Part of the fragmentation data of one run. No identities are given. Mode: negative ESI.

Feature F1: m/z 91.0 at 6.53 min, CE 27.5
M/Z	Rel. Int.
59.0	460
70.9	712
88.9	384
91.0	10000

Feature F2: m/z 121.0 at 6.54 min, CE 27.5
M/Z	Rel. Int.
76.9	206
120.9	10000

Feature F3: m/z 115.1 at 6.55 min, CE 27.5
M/Z	Rel. Int.
71.0	94
97.1	66
115.0	10000

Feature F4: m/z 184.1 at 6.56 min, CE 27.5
M/Z	Rel. Int.
68.9	1362
89.0	3440
96.9	1102
101.0	950
109.1	929
139.0	7100
141.1	1863
165.0	10000
166.0	1534
170.2	828

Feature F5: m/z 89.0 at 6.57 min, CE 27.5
M/Z	Rel. Int.
59.0	53
88.9	10000

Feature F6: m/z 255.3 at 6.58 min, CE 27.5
M/Z	Rel. Int.
193.2	489
197.1	448
210.9	1199
211.9	529
236.0	932
236.9	10000
238.1	397
245.5	1333
246.9	1542
255.0	2781

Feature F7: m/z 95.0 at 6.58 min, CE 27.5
M/Z	Rel. Int.
94.1	829
94.9	10000

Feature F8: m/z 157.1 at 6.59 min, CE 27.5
M/Z	Rel. Int.
71.0	114
85.0	82
86.9	59
100.9	169
111.1	52
112.2	168
113.0	519
138.0	70
139.0	657
157.0	10000

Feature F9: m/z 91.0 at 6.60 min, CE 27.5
M/Z	Rel. Int.
59.1	392
61.0	52
70.8	652
74.9	18
88.9	526
90.8	10000

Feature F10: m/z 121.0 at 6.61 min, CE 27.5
M/Z	Rel. Int.
76.9	448
120.9	10000

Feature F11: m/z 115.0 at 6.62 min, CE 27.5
M/Z	Rel. Int.
58.9	69
71.1	135
97.1	143
115.0	10000

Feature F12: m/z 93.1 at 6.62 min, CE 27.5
M/Z	Rel. Int.
92.9	10000

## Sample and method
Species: Rattus norvegicus
Instrument: Thermo Q Exactive Orbitrap
Method: negative mode, reversed phase C18-PFP
Material: brain tissue
Run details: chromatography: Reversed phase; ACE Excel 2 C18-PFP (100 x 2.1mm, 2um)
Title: Cocaine administration and withdrawal
Accession: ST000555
